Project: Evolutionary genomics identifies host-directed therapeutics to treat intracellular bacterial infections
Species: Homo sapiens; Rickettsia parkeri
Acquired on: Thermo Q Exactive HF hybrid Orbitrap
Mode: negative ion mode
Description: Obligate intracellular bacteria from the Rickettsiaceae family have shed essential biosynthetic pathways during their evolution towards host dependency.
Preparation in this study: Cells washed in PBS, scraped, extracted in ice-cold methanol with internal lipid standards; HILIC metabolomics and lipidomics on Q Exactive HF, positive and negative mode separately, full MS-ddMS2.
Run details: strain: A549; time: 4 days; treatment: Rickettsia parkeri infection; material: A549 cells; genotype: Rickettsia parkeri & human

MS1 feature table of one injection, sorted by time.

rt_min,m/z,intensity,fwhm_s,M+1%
8.56,91.000,9.7e4,9,-
8.56,213.049,3.2e5,5,-
8.56,323.189,3.2e5,3,13
8.56,265.021,3.1e5,4,-
8.56,203.021,1.2e5,3,-
8.57,243.039,6.5e5,3,-
8.57,304.079,2.2e5,2,-
8.57,313.113,2.1e5,3,-
8.57,181.039,1.8e5,4,-
8.57,438.103,9.2e4,3,-
8.58,270.052,6.7e5,4,-
8.58,291.131,3.3e5,3,-
8.58,480.112,3.2e5,3,22
8.58,339.087,2.4e5,3,-
8.58,115.921,2.2e5,13,-
8.58,208.052,1.9e5,4,-
8.58,188.067,1.4e5,4,-
8.58,391.163,1.1e5,3,-
8.58,217.074,1.1e5,4,-
8.58,443.135,1.0e5,3,-
8.58,533.236,1.2e6,3,21
8.58,131.076,1.2e6,3,4
8.58,428.141,1.2e6,4,17
8.58,323.176,9.4e5,3,10
8.58,127.051,9.3e5,3,10
8.58,318.144,9.2e5,3,10
8.58,132.083,6.5e5,3,-
8.58,528.205,5.7e5,3,22
8.58,132.060,5.4e5,3,-
8.58,128.035,5.1e5,7,-
8.58,337.027,2.4e5,3,-
8.58,148.081,2.1e5,3,-
8.58,146.059,2.0e5,3,-
8.58,100.934,1.7e5,28,-
8.58,295.156,1.6e5,3,-
8.58,247.064,1.6e5,4,-
8.58,322.169,1.4e5,3,-
8.58,106.103,1.4e5,3,-
8.58,262.086,1.4e5,3,-
8.58,532.230,1.2e5,3,-
8.58,332.146,1.1e5,4,-
8.58,244.130,9.8e4,3,-
8.59,218.081,7.7e5,4,8
8.59,151.090,6.3e5,3,-
8.59,186.070,4.6e5,4,-
8.59,300.188,3.7e5,3,-
8.59,130.070,2.4e5,3,-
8.59,289.104,1.8e5,2,-
8.59,150.613,1.2e5,2,-
8.59,452.049,1.2e5,3,-
8.59,149.576,1.1e5,2,-
8.59,628.187,9.8e4,3,-
8.60,527.155,1.6e5,2,-
8.60,132.987,1.4e5,6,-
8.60,580.279,1.0e5,2,-
8.60,122.025,9.7e4,64,-
8.61,201.088,1.1e6,3,8
8.61,354.072,7.2e5,3,12
8.61,402.165,4.5e5,3,11
8.61,292.072,3.7e5,3,-
8.61,185.007,1.8e5,5,-
8.61,294.069,1.2e5,3,-
8.61,360.141,1.2e5,3,-
8.61,91.059,1.1e5,10,-
8.61,352.189,1.1e5,2,-
8.61,406.190,9.7e4,3,-
8.61,374.157,9.4e4,3,-
8.61,370.088,2.0e5,2,-
8.61,475.183,1.1e5,2,-
8.62,343.995,3.8e5,4,-
8.63,599.148,1.4e5,3,-
8.63,110.024,8.9e5,2,7
8.63,577.165,6.2e5,2,25
8.63,566.113,1.4e5,3,-
8.63,675.143,1.0e5,2,-
8.64,216.051,4.2e5,3,-
8.64,153.000,3.5e5,3,-
8.64,284.041,3.0e5,2,-
8.64,173.009,1.1e5,8,-
8.64,172.061,1.1e5,4,-
8.65,80.016,9.4e5,3,-
8.65,80.018,7.6e5,3,-
8.65,663.115,6.4e5,3,23
8.65,243.099,5.3e5,8,19
8.65,419.987,3.9e5,3,11
8.65,414.985,2.9e5,4,-
8.65,196.061,2.5e5,3,-
8.65,111.009,2.4e5,5,-
8.65,432.055,1.6e5,4,-
8.65,298.807,1.6e5,47,-
8.65,506.055,1.6e5,4,-
8.65,75.513,1.5e5,4,-
8.65,71.238,1.5e5,2,-
8.65,80.267,1.4e5,3,-
8.65,361.138,1.2e5,3,-
8.65,368.980,1.2e5,4,-
8.65,75.515,1.1e5,3,-
8.65,761.092,1.0e5,3,-
8.65,71.239,1.0e5,2,-
8.65,106.048,1.6e5,3,-
8.65,228.099,1.3e5,8,-
8.65,231.998,9.3e4,18,-
8.66,175.041,1.2e5,4,-
8.66,488.045,1.0e5,3,-
8.67,217.083,2.8e5,3,-
8.67,242.115,1.5e5,3,-
8.68,440.021,3.7e5,7,11
8.68,286.188,3.6e5,3,-
8.68,172.023,1.6e5,4,-
8.68,462.004,1.4e5,4,-
8.68,410.032,1.4e5,4,-
8.68,189.088,5.5e5,3,-
8.68,508.071,1.3e5,6,-
8.68,122.515,1.0e5,6,-
8.68,287.136,9.3e4,3,-
8.70,91.020,1.5e5,3,-
8.70,267.146,1.5e5,3,-
8.71,196.976,4.1e5,3,-
8.71,229.023,2.3e5,2,-
8.71,199.034,2.1e5,3,-
8.71,114.020,2.1e5,3,-
8.71,301.044,1.3e5,3,-
8.71,610.020,1.1e5,5,-
8.72,113.036,3.9e5,3,-
8.72,236.978,2.5e5,3,-
8.72,512.043,2.4e5,5,18
8.72,164.957,2.1e5,5,-
8.72,323.027,1.5e5,3,-
8.72,251.005,1.3e5,2,-
8.72,309.919,1.1e5,3,-
8.72,94.995,1.2e6,4,-
8.72,303.012,8.0e5,4,11
8.72,308.983,6.7e5,2,-
8.72,288.950,3.0e5,4,-
8.72,268.916,2.2e5,5,-
8.72,258.182,1.9e5,3,-
8.72,360.971,1.9e5,4,-
8.72,263.913,1.8e5,3,-
8.72,231.986,1.4e5,3,-
8.72,288.120,1.4e5,3,-
8.72,460.055,1.2e5,2,-
8.73,282.984,3.2e5,4,-
8.73,356.999,2.4e5,4,-
8.73,508.987,2.1e5,3,-
8.73,436.966,1.7e5,3,-
8.73,117.019,1.6e5,57,-
8.73,335.038,1.3e5,4,-
8.73,364.944,1.2e5,3,-
8.73,458.948,1.2e5,9,-
8.73,98.974,1.0e5,10,-
8.74,91.020,2.5e5,14,-
8.74,341.045,2.3e5,5,-
8.74,269.023,2.0e5,5,-
8.75,131.054,6.0e5,2,-
8.75,383.114,5.4e5,4,-
8.75,553.113,1.4e5,4,-
8.75,217.052,1.3e5,6,-
8.75,296.118,2.8e5,3,-
8.75,321.118,1.5e5,4,-
8.75,481.091,1.0e5,5,-
8.75,340.082,9.6e4,3,-
8.75,613.139,9.5e4,4,-
8.76,130.048,4.7e5,3,-
8.76,590.194,1.1e5,2,-
8.77,105.075,1.2e6,3,5
8.77,318.100,6.8e5,4,13
8.77,293.099,4.9e5,3,12
8.77,147.043,4.0e5,2,-
8.77,129.039,2.8e5,3,-
8.77,320.163,1.5e5,3,-
8.77,213.078,9.6e4,31,-
8.77,315.081,1.2e6,4,10
8.77,78.959,1.2e6,8,-
8.77,247.042,5.9e5,5,-
8.77,184.986,4.7e5,9,-
8.77,245.971,2.5e5,5,-
8.77,347.018,2.1e5,3,-
8.77,129.019,1.3e5,8,-
8.77,449.105,1.2e5,3,-
8.77,120.994,1.2e5,13,-
8.77,146.545,1.0e5,3,-
8.78,214.033,4.3e5,6,-
8.78,286.974,3.2e5,5,-
8.78,334.055,2.4e5,5,-
8.78,259.057,1.4e5,10,-
8.78,413.058,1.0e5,3,-
8.79,338.026,5.6e5,5,-
8.79,168.028,1.8e5,6,-
8.79,319.960,1.7e5,5,-
8.79,156.067,1.5e5,5,-
8.79,337.063,1.3e5,4,-
8.79,436.003,1.2e5,6,-
8.79,363.982,1.1e5,7,-
8.79,266.968,9.2e5,10,-
8.79,266.005,5.5e5,5,12
8.79,229.937,3.9e5,40,-
8.79,90.988,2.7e5,5,-
8.79,243.027,2.4e5,3,-
8.79,233.930,2.1e5,15,-
8.79,170.995,1.8e5,8,-
